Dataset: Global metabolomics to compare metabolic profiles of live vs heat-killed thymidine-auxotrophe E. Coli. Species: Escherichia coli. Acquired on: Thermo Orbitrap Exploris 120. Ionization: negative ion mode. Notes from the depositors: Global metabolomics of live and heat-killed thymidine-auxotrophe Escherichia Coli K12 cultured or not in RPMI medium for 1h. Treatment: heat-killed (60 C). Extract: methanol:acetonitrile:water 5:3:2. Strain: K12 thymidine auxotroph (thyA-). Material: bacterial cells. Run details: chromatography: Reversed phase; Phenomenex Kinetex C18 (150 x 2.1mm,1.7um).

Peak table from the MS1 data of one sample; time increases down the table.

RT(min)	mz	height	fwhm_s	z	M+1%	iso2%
0.02	136.892	1.6e5	1	-	-	-
0.03	162.893	3.4e5	1	-	-	-
0.04	160.893	2.2e5	3	-	-	-
0.04	134.895	4.9e5	2	-	-	-
0.05	235.974	5.9e5	2	-	-	-
0.06	134.895	4.6e5	1	-	-	-
0.07	162.893	3.1e5	3	-	-	-
0.07	136.892	1.9e5	3	-	-	-
0.07	126.965	5.4e5	1	-	-	-
0.07	136.892	1.7e5	1	-	-	-
0.07	158.893	1.2e5	1	-	-	-
0.08	159.894	2.1e5	6	-	-	-
0.10	93.021	1.1e5	4	-	-	-
0.10	160.893	2.2e5	2	-	-	-
0.11	161.894	1.3e5	4	-	-	-
0.11	162.893	3.2e5	1	-	-	-
0.12	158.893	1.2e5	3	-	-	-
0.12	75.009	1.5e5	9	-	-	-
0.12	66.010	1.3e5	3	-	-	-
0.13	126.965	5.7e5	4	-	-	-
0.13	141.017	4.4e5	6	-	-	-
0.13	162.893	3.2e5	2	-	-	-
0.13	160.893	2.1e5	2	-	-	-
0.14	159.894	2.2e5	2	-	-	-
0.15	158.893	1.2e5	4	-	-	-
0.15	177.968	3.1e5	1	-	-	-
0.15	136.892	1.8e5	5	-	-	-
0.16	127.001	3.7e5	27	-	-	-
0.17	126.965	5.6e5	4	-	-	-
0.18	235.974	6.3e5	9	-	-	-
0.18	160.893	2.1e5	3	-	-	-
0.18	93.021	1.2e5	4	-	-	-
0.19	161.894	1.3e5	12	-	-	-
0.19	98.025	9.7e4	6	-	-	-
0.19	66.010	1.4e5	5	-	-	-
0.20	80.002	9.1e4	2	-	-	-
0.20	158.893	1.1e5	1	-	-	-
0.21	160.893	2.2e5	4	-	-	-
0.21	121.030	8.3e4	11	-	-	-
0.21	135.043	8.1e4	1	-	-	-
0.22	75.009	1.4e5	2	-	-	-
0.22	159.894	1.9e5	3	-	-	-
0.23	117.929	1.9e5	25	-	-	-
0.23	93.021	1.1e5	1	-	-	-
0.24	158.893	1.2e5	3	-	-	-
0.24	126.965	5.6e5	4	-	-	-
0.24	75.009	1.3e5	6	-	-	-
0.24	136.892	1.1e5	2	-	-	-
0.24	98.025	1.0e5	4	-	-	-
0.24	96.960	6.9e4	11	-	-	-
0.25	93.021	1.3e5	1	-	-	-
0.26	83.025	2.4e5	1	-	-	-
0.27	177.968	3.4e5	4	-	-	-
0.27	136.892	2.0e5	2	-	-	-
0.28	159.894	1.9e5	4	-	-	-
0.29	66.010	1.3e5	1	-	-	-
0.29	176.950	8.4e4	16	-	-	-
0.29	159.894	2.0e5	2	-	-	-
0.30	126.965	5.6e5	2	-	-	-
0.30	83.025	2.4e5	3	-	-	-
0.31	235.974	6.5e5	8	1	2	-
0.31	176.970	9.5e4	15	-	-	-
0.32	158.893	1.3e5	4	-	-	-
0.33	126.965	5.4e5	2	-	-	-
0.33	162.893	3.1e5	3	-	-	-
0.33	93.021	1.3e5	3	-	-	-
0.33	160.038	1.1e5	13	1	8	-
0.35	80.002	9.8e4	10	-	-	-
0.36	136.892	1.8e5	6	-	-	-
0.36	93.021	1.3e5	2	-	-	-
0.38	177.968	3.4e5	6	-	-	-
0.38	160.893	2.0e5	5	-	-	-
0.38	126.965	5.6e5	6	-	-	-
0.38	120.032	3.3e5	19	-	-	-
0.38	121.030	8.3e4	7	-	-	-
0.39	101.024	1.1e5	8	-	-	-
0.39	87.009	9.0e4	5	-	-	-
0.39	98.025	9.0e4	5	-	-	-
0.40	83.025	2.3e5	2	-	-	-
0.40	160.893	2.0e5	2	-	-	-
0.40	75.009	1.4e5	4	-	-	-
0.40	161.022	1.3e5	11	-	-	-
0.42	102.957	9.2e4	11	-	-	-
0.42	235.974	6.6e5	5	-	-	-
0.42	162.893	2.9e5	5	-	-	-
0.42	161.894	1.2e5	16	-	-	-
0.43	177.968	3.5e5	3	-	-	-
0.43	160.893	1.9e5	1	-	-	-
0.44	235.974	6.7e5	2	-	-	-
0.44	141.017	4.4e5	21	-	-	-
0.44	177.968	3.6e5	1	-	-	-
0.45	159.894	1.8e5	1	-	-	-
0.46	112.986	2.5e5	17	-	-	-
0.46	94.981	8.8e4	8	-	-	-
0.46	98.025	8.0e4	1	-	-	-
0.47	159.894	1.8e5	4	-	-	-
0.47	177.968	3.6e5	2	-	-	-
0.47	93.021	1.4e5	3	-	-	-
0.47	136.892	1.3e5	2	-	-	-
0.47	158.893	1.1e5	8	-	-	-
0.47	176.950	8.5e4	14	-	-	-
0.48	160.893	2.0e5	4	-	-	-
0.49	595.664	2.7e5	2	2	48	-
0.49	587.666	1.1e5	2	2	51	-
0.49	524.627	8.3e4	2	2	36	-
0.49	516.629	7.5e4	2	2	50	-
0.49	438.584	4.4e4	2	-	-	-
0.50	162.893	3.1e5	10	-	-	-
0.50	808.623	1.9e5	2	3	126	-
0.50	668.165	9.5e4	2	3	94	-
0.50	921.725	7.5e4	2	2	93	-
0.50	941.247	6.3e4	2	2	75	-
0.50	860.221	6.2e4	2	2	64	-
0.51	614.148	4.9e4	2	3	86	-
0.51	442.651	4.0e4	2	2	50	-
0.51	136.892	2.1e5	3	-	-	-
0.51	822.627	8.9e4	2	3	113	-
0.52	177.968	3.8e5	5	-	-	-
0.52	906.228	7.4e4	1	2	57	-
0.52	83.025	2.3e5	5	-	-	-
0.52	925.750	6.8e4	2	2	108	-
0.52	477.050	4.8e4	2	2	33	-
0.52	763.697	3.6e4	2	2	50	-
0.53	98.025	1.1e5	8	-	-	-
0.53	844.723	9.7e4	2	2	68	-
0.53	783.220	4.5e4	2	2	50	-
0.53	864.246	4.1e4	2	2	66	-
0.54	497.053	4.6e4	2	2	34	-
0.54	145.965	3.7e4	2	-	-	-
0.54	307.034	6.9e4	1	-	-	-
0.55	324.037	1.3e5	1	-	-	-
0.56	150.888	8.6e4	2	-	-	-
0.56	304.526	5.5e4	1	-	-	-
0.56	78.959	5.6e5	1	-	-	-
0.56	314.905	7.5e4	1	-	-	-
0.56	251.989	7.0e4	1	-	-	-
0.56	189.863	5.2e5	1	-	-	-
0.56	224.925	1.7e5	1	-	-	-
0.56	216.928	1.5e5	2	-	-	-
0.56	211.929	1.4e5	2	-	-	-
0.56	294.083	1.1e5	1	-	-	-
0.56	186.887	7.8e4	4	-	-	-
0.56	230.007	7.7e4	1	-	-	-
0.56	534.582	6.9e4	2	-	-	-
0.56	336.888	6.2e4	2	-	-	-
0.56	198.918	6.2e4	3	-	-	-
0.56	274.887	5.9e4	3	-	-	-
0.56	397.039	5.0e4	1	-	-	-
0.56	179.892	4.4e4	2	-	-	-
0.56	259.022	3.9e4	2	-	-	-
0.56	115.004	3.8e4	3	-	-	-
0.57	154.928	5.2e5	2	-	-	-
0.57	197.895	4.9e5	1	1	20	-
0.57	227.838	4.2e5	1	-	-	-
0.57	155.866	4.2e5	1	-	-	-
0.57	208.935	4.1e5	1	-	-	-
0.57	195.051	3.3e5	1	-	-	-
0.57	245.078	3.1e5	1	-	-	-
0.57	224.843	2.8e5	1	-	-	-
0.57	210.931	2.5e5	2	-	-	-
0.57	194.900	2.4e5	1	-	-	-
0.57	190.861	2.2e5	1	-	-	-
0.57	191.020	2.0e5	1	-	-	-
0.57	178.884	1.9e5	1	-	-	-
0.57	192.858	1.8e5	1	-	-	-
0.57	223.927	1.8e5	1	-	-	-
0.57	287.841	1.7e5	1	-	-	-
0.57	179.056	1.7e5	1	-	-	-
0.57	225.922	1.7e5	1	-	-	-
0.57	156.925	1.7e5	2	-	-	-
0.57	226.840	1.7e5	1	-	-	-
0.57	308.099	1.6e5	1	-	-	-
0.57	198.893	1.6e5	1	-	-	-
0.57	274.872	1.5e5	1	-	-	-
0.57	150.890	1.5e5	3	-	-	-
0.57	206.870	1.4e5	2	-	-	-
0.57	110.985	1.4e5	1	-	-	-
0.57	165.040	1.3e5	1	-	-	-
0.57	98.974	1.3e5	1	-	-	-
0.57	98.967	1.2e5	3	-	-	-
0.57	286.843	1.2e5	1	-	-	-
0.57	288.839	1.2e5	1	-	-	-
0.57	228.835	1.2e5	1	-	-	-
0.57	104.035	1.1e5	2	-	-	-
0.57	257.826	1.1e5	1	-	-	-
0.57	324.529	1.1e5	2	-	-	-
0.57	149.046	1.1e5	1	-	-	-
0.57	159.066	1.1e5	1	-	-	-
0.57	212.927	9.8e4	2	-	-	-
0.57	162.041	9.7e4	1	-	-	-
0.57	588.100	9.5e4	1	-	-	-
0.57	229.835	9.4e4	1	-	-	-
0.57	208.867	8.2e4	1	-	-	-
0.57	171.006	8.0e4	1	-	-	-
0.57	650.065	7.5e4	2	-	-	-
0.57	147.041	7.5e4	1	-	-	-
0.57	244.023	7.1e4	1	-	-	-
0.57	236.804	6.9e4	2	-	-	-
0.57	212.104	6.5e4	1	-	-	-
0.57	88.040	6.5e4	2	-	-	-
0.57	243.062	6.3e4	1	-	-	-
0.57	289.838	6.0e4	1	-	-	-
0.57	283.799	6.0e4	2	-	-	-
0.57	102.020	5.0e4	3	-	-	-
0.57	480.639	4.9e4	4	-	-	-
0.57	322.045	4.8e4	3	-	-	-
0.57	187.061	4.8e4	2	-	-	-
0.57	145.051	4.7e4	2	-	-	-
0.57	508.567	4.5e4	2	-	-	-
0.57	285.796	4.4e4	2	-	-	-
0.57	172.843	4.4e4	2	-	-	-
0.57	323.029	4.3e4	2	-	-	-
0.57	308.825	4.3e4	2	-	-	-
0.57	119.035	4.3e4	2	-	-	-
0.57	238.940	4.2e4	1	-	-	-
0.57	200.986	3.9e4	3	-	-	-
0.57	243.099	3.8e4	1	-	-	-
0.57	192.911	3.8e4	2	-	-	-
0.57	237.942	3.7e4	1	-	-	-
0.57	276.884	3.7e4	2	-	-	-
0.57	194.906	6.6e5	1	-	-	-
0.57	153.869	5.9e5	3	-	-	-
0.57	201.802	4.8e5	3	1	7	9
0.57	169.831	4.5e5	1	-	-	-
0.57	180.860	3.9e5	2	-	-	-
0.57	177.860	2.9e5	2	-	-	-
0.57	377.086	2.6e5	2	-	-	-
0.57	174.861	2.4e5	2	-	-	-
0.57	193.815	2.2e5	2	-	-	-
0.57	170.829	2.2e5	1	-	-	-
0.57	144.870	1.9e5	1	-	-	-
0.57	179.860	1.9e5	2	-	-	-
0.57	190.862	1.8e5	2	-	-	-
0.57	234.802	1.8e5	1	-	-	-
0.57	146.867	1.7e5	2	-	-	-
0.57	260.826	1.7e5	1	-	-	-
0.57	182.862	1.6e5	2	-	-	-
0.57	216.854	1.5e5	4	-	-	-
0.57	176.859	1.5e5	2	-	-	-
0.57	236.799	1.3e5	2	-	-	-
0.57	258.825	1.3e5	1	-	-	-
0.57	80.002	1.3e5	25	-	-	-
0.57	230.801	1.3e5	1	-	-	-
0.57	254.827	1.3e5	1	-	-	-
0.57	147.959	1.2e5	38	-	-	-
0.57	170.832	1.2e5	1	-	-	-
0.57	234.799	1.2e5	1	-	-	-
0.57	233.800	1.2e5	1	-	-	-
0.57	116.035	1.2e5	1	-	-	-
0.57	161.046	1.2e5	2	-	-	-
0.57	138.890	1.1e5	2	-	-	-
0.57	228.804	1.1e5	1	-	-	-
0.57	148.864	1.1e5	1	-	-	-
0.57	100.934	1.1e5	1	-	-	-
0.57	179.857	1.1e5	2	-	-	-
0.57	154.869	1.0e5	2	-	-	-
0.57	161.842	9.9e4	1	-	-	-
0.57	256.825	9.1e4	1	-	-	-
0.57	170.997	8.7e4	1	-	-	-
0.57	212.887	8.6e4	2	-	-	-
0.57	379.083	8.0e4	2	-	-	-
0.57	238.801	8.0e4	1	-	-	-
0.57	262.823	7.9e4	1	-	-	-
0.57	117.019	7.9e4	4	-	-	-
0.57	157.863	7.8e4	3	-	-	-
0.57	118.016	7.3e4	26	-	-	-
0.57	115.921	7.3e4	1	-	-	-
0.57	158.847	7.1e4	1	-	-	-
0.57	229.083	6.6e4	1	-	-	-
0.57	259.827	6.4e4	1	-	-	-
0.57	235.800	6.3e4	1	-	-	-
0.57	256.094	6.3e4	2	-	-	-
0.57	191.056	5.8e4	2	-	-	-
0.57	152.872	5.7e4	1	-	-	-
0.57	233.803	5.6e4	1	-	-	-
0.57	226.922	5.5e4	2	-	-	-
0.57	203.092	5.3e4	2	-	-	-
0.57	190.072	4.9e4	1	-	-	-
0.57	479.639	4.9e4	2	-	-	-
0.57	288.791	4.8e4	1	-	-	-
0.57	184.859	4.4e4	2	-	-	-
0.57	217.854	4.4e4	3	-	-	-
0.57	246.825	4.2e4	2	-	-	-
0.57	232.799	3.9e4	2	-	-	-
0.57	259.816	3.8e4	2	-	-	-
0.57	204.825	3.7e4	1	-	-	-
0.57	204.004	3.7e4	1	-	-	-
0.57	114.020	3.7e4	3	-	-	-
0.57	129.019	3.6e4	3	-	-	-
0.58	226.012	5.8e5	1	1	5	-
0.58	178.859	2.5e5	2	-	-	-
0.58	159.965	2.4e5	1	-	-	-
0.58	160.038	1.5e5	26	-	-	-
0.58	191.859	1.5e5	2	-	-	-
0.58	255.822	1.2e5	1	-	-	-
0.58	182.857	1.2e5	2	-	-	-
0.58	231.803	1.1e5	2	-	-	-
0.58	257.078	1.1e5	1	-	-	-
0.58	257.819	1.0e5	2	-	-	-
0.58	187.885	1.0e5	3	-	-	-
0.58	163.061	9.8e4	2	-	-	-
0.58	99.926	9.4e4	2	-	-	-
0.58	233.078	9.1e4	2	-	-	-
0.58	144.030	7.7e4	2	-	-	-
0.58	180.856	7.5e4	2	-	-	-
0.58	156.866	7.0e4	3	-	-	-
0.58	181.857	6.4e4	2	-	-	-
0.58	278.784	6.3e4	1	-	-	-
0.58	119.024	6.0e4	34	-	-	-
0.58	213.926	6.0e4	3	-	-	-
0.58	228.852	5.7e4	1	-	-	-
0.58	192.959	5.5e4	3	-	-	-
0.58	284.798	5.5e4	2	-	-	-
0.58	236.796	5.5e4	1	-	-	-
0.58	203.067	5.3e4	2	-	-	-
0.58	290.088	4.9e4	1	-	-	-
0.58	268.870	4.6e4	2	-	-	-
0.58	282.801	4.4e4	2	-	-	-
0.58	178.856	3.8e4	2	-	-	-
0.58	151.874	3.5e4	3	-	-	-
0.58	176.056	2.4e5	2	-	-	-
0.58	344.040	2.1e5	1	-	-	-
0.58	277.785	8.0e4	2	-	-	-
0.58	161.914	7.4e4	1	-	-	-
0.58	306.077	7.1e4	1	-	-	-
0.58	274.786	7.0e4	2	-	-	-
0.58	280.785	7.0e4	2	-	-	-
0.58	189.882	6.8e4	2	-	-	-
0.58	193.854	5.3e4	2	-	-	-
0.58	88.988	5.2e4	2	-	-	-
0.58	187.098	4.7e4	2	-	-	-
0.58	345.800	3.9e4	2	-	-	-
0.58	92.013	3.5e4	4	-	-	-
0.59	161.022	1.5e5	52	-	-	-
0.59	185.057	1.2e5	2	-	-	-
0.59	185.994	8.1e4	1	-	-	-
0.59	126.965	6.7e5	14	-	-	-
0.59	193.816	2.4e5	2	-	-	-
0.59	343.886	5.3e4	1	-	-	-
0.59	144.032	4.4e4	15	-	-	-
0.59	178.943	4.4e4	4	-	-	-
0.60	402.011	1.6e5	1	-	-	-
0.60	75.009	1.6e5	11	-	-	-
0.60	110.976	7.2e4	1	-	-	-
0.60	152.887	5.2e4	3	-	-	-
0.60	150.910	4.0e4	4	-	-	-
0.60	160.062	3.9e4	1	-	-	-
0.60	232.906	3.7e5	1	-	-	-
0.60	234.903	2.3e5	1	-	-	-
0.60	211.929	1.1e5	1	-	-	-
0.60	361.993	8.5e4	1	-	-	-
0.60	266.088	7.6e4	1	-	-	-
0.60	231.908	6.4e4	1	-	-	-
0.60	176.859	5.9e4	1	-	-	-
0.60	423.993	4.0e4	1	-	-	-
0.60	115.921	3.7e4	1	-	-	-
0.60	204.085	3.6e4	2	-	-	-
0.60	272.125	3.5e4	1	-	-	-
0.60	74.025	3.6e5	2	-	-	-
0.60	88.040	2.0e5	1	-	-	-
0.60	131.046	6.1e4	2	-	-	-
0.61	137.036	3.7e5	1	-	-	-
0.61	118.051	3.3e5	1	-	-	-
0.61	161.994	1.9e5	1	-	-	-
0.61	152.884	7.5e4	1	-	-	-
0.61	116.972	6.5e5	1	-	-	-
0.61	94.925	5.4e5	1	-	-	-
0.61	215.033	4.7e5	1	-	-	-
0.61	83.025	2.7e5	6	-	-	-
0.61	172.023	1.5e5	3	-	-	-
0.61	244.898	8.7e4	2	-	-	-
0.61	74.962	8.7e4	2	-	-	-
0.61	109.041	5.4e4	9	-	-	-
0.62	227.077	5.8e5	1	-	-	-
0.62	99.006	5.5e5	2	-	-	-
0.62	104.954	4.2e5	2	-	-	-
0.62	118.969	3.8e5	1	-	-	-
0.62	186.038	2.3e5	2	-	-	-
0.62	178.973	2.2e5	3	-	-	-
0.62	164.957	2.1e5	6	-	-	-
0.62	98.025	1.2e5	3	-	-	-
0.62	306.956	1.2e5	2	-	-	-
0.62	388.959	1.1e5	2	-	-	-
0.62	115.040	9.6e4	71	-	-	-
0.62	156.028	8.4e4	2	-	-	-
0.62	198.976	7.7e4	2	-	-	-
0.62	111.020	7.6e4	3	-	-	-
0.62	196.023	6.6e4	2	-	-	-
0.62	374.943	6.2e4	2	-	-	-
0.62	200.054	5.6e4	2	-	-	-
0.62	336.029	5.2e4	2	-	-	-
0.62	119.035	4.9e4	4	-	-	-
0.62	322.932	4.8e4	2	-	-	-
0.62	308.952	4.3e4	3	-	-	-
0.62	142.012	4.2e4	4	-	-	-
0.62	326.901	4.0e4	2	-	-	-
0.62	360.927	3.9e4	3	-	-	-
0.62	494.887	3.9e4	5	-	-	-
0.62	268.041	3.5e4	1	-	-	-
0.62	426.982	5.3e5	2	1	13	9
